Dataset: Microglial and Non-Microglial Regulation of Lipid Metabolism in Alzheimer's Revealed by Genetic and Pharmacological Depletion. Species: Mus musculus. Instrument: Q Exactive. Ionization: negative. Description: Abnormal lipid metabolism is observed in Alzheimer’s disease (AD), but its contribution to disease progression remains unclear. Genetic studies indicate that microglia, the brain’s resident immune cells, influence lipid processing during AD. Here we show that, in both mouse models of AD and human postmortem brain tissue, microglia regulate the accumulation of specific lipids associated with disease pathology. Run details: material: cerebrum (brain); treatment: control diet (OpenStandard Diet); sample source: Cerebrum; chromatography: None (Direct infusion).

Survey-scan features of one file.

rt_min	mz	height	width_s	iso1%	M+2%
1.33	719.146	8.5e3	8	-	-
1.33	568.449	7.9e3	8	-	-
1.33	888.934	7.6e3	7	-	-
1.33	575.232	7.3e3	4	-	-
1.33	887.608	7.3e3	6	-	-
1.34	806.495	4.2e4	12	51	-
1.34	763.508	3.3e4	4	-	-
1.34	772.526	3.1e4	7	72	-
1.34	796.540	2.9e4	6	43	-
1.34	816.573	2.5e4	7	-	-
1.34	836.941	2.2e4	14	-	-
1.34	844.640	2.1e4	4	-	-
1.34	802.557	2.0e4	9	-	-
1.34	749.993	1.9e4	4	68	-
1.34	746.486	1.8e4	6	-	-
1.34	770.525	1.7e4	15	-	-
1.34	716.521	1.5e4	5	-	-
1.34	761.898	1.5e4	8	-	-
1.34	685.486	1.4e4	7	-	-
1.34	831.535	1.4e4	6	-	-
1.34	983.809	1.4e4	8	-	-
1.34	802.513	1.3e4	3	-	-
1.34	658.380	1.2e4	9	-	-
1.34	879.604	1.2e4	10	-	-
1.34	721.519	1.1e4	4	-	-
1.34	840.952	1.1e4	13	-	-
1.34	894.941	9.7e3	12	-	-
1.34	722.969	9.7e3	4	-	-
1.34	853.576	8.9e3	8	-	-
1.34	745.903	8.2e3	6	-	-
1.34	754.955	7.4e3	5	-	-
1.34	783.930	7.2e3	7	-	-
1.35	883.923	1.1e4	8	-	-
1.37	712.438	4.8e3	3	-	-
1.38	641.474	8.2e3	5	-	-
1.38	825.433	6.3e3	3	-	-
1.39	592.404	1.9e4	7	-	-
1.39	788.522	6.7e3	3	-	-
1.43	902.836	5.7e3	4	-	-
1.44	559.454	1.4e4	2	-	-
1.44	695.907	9.5e3	7	-	-
1.44	667.461	7.9e3	6	-	-
1.44	670.957	7.9e3	3	-	-
1.45	828.897	8.6e3	3	-	-
1.46	759.433	3.0e4	4	-	-
1.46	793.936	2.2e4	4	-	-
1.46	672.952	1.7e4	3	-	-
1.46	918.945	1.6e4	3	-	-
1.47	968.940	4.5e4	11	-	-
1.47	601.514	4.2e4	3	-	-
1.47	800.930	4.1e4	6	-	-
1.47	581.431	3.8e4	9	-	-
1.47	794.948	3.6e4	2	-	-
1.47	664.346	3.6e4	5	-	-
1.47	712.438	3.6e4	3	-	-
1.47	710.372	3.5e4	5	-	-
1.47	613.090	3.2e4	4	-	-
1.49	586.494	4.5e4	10	-	-
1.49	838.539	4.5e4	9	-	-
1.49	678.463	4.4e4	3	-	-
1.49	650.941	4.3e4	10	-	-
1.49	787.565	4.1e4	12	-	-
1.49	910.935	3.9e4	9	-	-
1.49	860.635	3.9e4	4	-	-
1.49	820.561	3.8e4	7	-	-
1.49	710.948	3.6e4	10	-	-
1.49	657.532	3.5e4	11	-	-
1.49	711.365	3.4e4	3	-	-
1.49	942.420	3.4e4	10	-	-
1.49	744.951	3.3e4	5	-	-
1.49	593.234	3.3e4	8	-	-
1.49	645.910	2.7e4	5	-	-
1.50	831.535	4.5e4	9	-	-
1.50	857.928	4.4e4	5	-	-
1.50	934.939	4.4e4	8	-	-
1.50	821.537	4.3e4	6	-	-
1.50	760.439	4.2e4	10	-	-
1.50	552.271	4.0e4	10	-	-
1.50	601.950	3.7e4	5	-	-
1.50	907.924	3.7e4	4	-	-
1.50	656.941	3.6e4	10	-	-
1.50	607.456	3.6e4	3	-	-
1.50	622.955	3.4e4	10	-	-
1.50	868.560	3.3e4	10	-	-
1.50	618.446	3.1e4	5	-	-
1.50	730.545	3.0e4	10	-	-
1.51	832.604	4.6e4	10	-	-
1.51	841.531	4.6e4	10	-	-
1.51	759.534	4.6e4	9	-	-
1.51	837.579	4.6e4	9	-	-
1.51	559.471	4.6e4	8	-	-
1.51	794.566	4.5e4	10	-	-
1.51	853.843	4.1e4	10	-	-
1.51	629.373	4.1e4	10	-	-
1.51	778.899	4.0e4	6	-	-
1.51	961.884	3.8e4	6	-	-
1.51	892.424	3.5e4	7	-	-
1.51	617.352	2.7e4	4	-	-
1.52	674.945	3.9e4	7	-	-
1.52	823.578	3.7e4	10	-	-
1.52	936.838	3.6e4	10	-	-
1.52	777.561	3.4e4	10	-	-
1.52	992.416	3.1e4	10	-	-
1.53	974.915	4.5e4	10	-	-
1.53	720.857	4.4e4	11	-	-
1.53	626.443	4.2e4	10	-	-
1.53	943.424	2.6e4	10	-	-
1.53	787.851	2.6e4	3	-	-
1.53	883.924	4.5e4	4	-	-
1.53	724.447	3.9e4	6	-	-
1.53	661.544	3.9e4	10	-	-
1.53	575.465	3.8e4	7	-	-
1.53	775.529	3.8e4	6	-	-
1.53	609.451	3.6e4	10	-	-
1.53	720.470	3.4e4	10	-	-
1.53	789.526	3.4e4	10	-	-
1.53	906.925	2.6e4	4	-	-
1.54	699.494	4.5e4	9	-	-
1.54	911.555	4.5e4	10	-	-
1.54	700.937	4.4e4	10	-	-
1.54	740.939	4.4e4	10	-	-
1.54	847.528	4.2e4	7	-	-
1.54	679.358	4.0e4	11	-	-
1.54	598.494	4.0e4	6	-	-
1.54	780.948	3.9e4	10	-	-
1.54	841.499	3.8e4	7	-	-
1.54	697.486	3.8e4	6	-	-
1.54	683.469	3.8e4	10	-	-
1.54	551.953	3.7e4	5	-	-
1.54	734.970	3.5e4	9	-	-
1.54	574.312	3.5e4	7	-	-
1.54	794.947	3.4e4	6	-	-
1.54	855.499	3.4e4	11	-	-
1.54	678.906	3.2e4	7	-	-
1.54	754.572	3.2e4	6	-	-
1.54	842.430	3.1e4	5	-	-
1.54	668.961	3.1e4	7	-	-
1.54	860.541	2.8e4	3	-	-
1.54	820.947	2.7e4	4	-	-
1.55	708.944	4.6e4	6	-	-
1.55	568.265	4.2e4	6	-	-
1.55	723.514	3.6e4	6	-	-
1.55	759.474	3.5e4	4	-	-
1.55	986.931	3.3e4	8	-	-
1.55	818.580	3.1e4	4	-	-
1.55	571.310	2.9e4	5	-	-
1.55	802.956	2.8e4	5	-	-
1.55	813.581	2.6e4	6	-	-
1.56	850.520	4.0e4	9	-	-
1.56	777.511	2.9e4	3	-	-
1.57	736.438	4.6e4	10	-	-
1.57	801.545	3.9e4	10	-	-
1.57	844.604	3.8e4	10	-	-
1.57	728.902	3.7e4	10	-	-
1.57	937.938	3.5e4	8	-	-
1.57	821.541	3.3e4	6	-	-
1.57	842.526	3.0e4	3	-	-
1.57	996.971	2.9e4	6	-	-
1.58	750.934	3.5e4	10	-	-
1.58	556.965	2.5e4	5	-	-
1.59	710.372	3.6e4	3	-	-
1.59	641.424	3.0e4	6	-	-
1.59	771.529	2.9e4	6	-	-
1.59	845.562	2.8e4	10	-	-
1.60	860.635	3.1e4	5	-	-
1.60	600.255	4.5e4	10	-	-
1.60	757.382	4.4e4	12	-	-
1.60	976.781	4.2e4	10	-	-
1.60	743.456	4.0e4	8	-	-
1.60	768.954	3.8e4	11	-	-
1.60	826.558	3.8e4	3	-	-
1.60	856.507	3.8e4	7	-	-
1.60	551.188	3.8e4	10	-	-
1.60	600.944	3.5e4	4	-	-
1.60	800.930	3.5e4	2	-	-
1.60	711.365	3.3e4	3	-	-
1.60	623.295	3.3e4	6	-	-
1.60	587.305	3.3e4	8	-	-
1.60	810.436	3.1e4	3	-	-
1.60	984.815	3.1e4	3	-	-
1.60	684.941	2.9e4	2	-	-
1.60	954.839	2.7e4	4	-	-
1.60	671.472	2.4e4	3	-	-
1.60	740.959	2.4e4	3	-	-
1.61	962.970	4.0e4	10	-	-
1.61	595.913	3.4e4	2	-	-
1.64	743.540	7.8e3	2	-	-
1.67	926.424	4.2e4	11	-	-
1.67	765.565	4.1e4	3	-	-
1.67	860.635	3.6e4	3	-	-
1.67	587.500	3.5e4	3	-	-
1.67	850.521	3.4e4	3	-	-
1.67	744.950	3.1e4	4	-	-
1.67	948.858	2.9e4	6	-	-
1.67	559.470	4.5e4	3	-	-
1.67	667.942	4.5e4	3	-	-
1.67	856.507	4.5e4	3	-	-
1.67	629.372	4.4e4	3	-	-
1.67	728.557	4.3e4	3	-	-
1.67	658.948	4.3e4	3	-	-
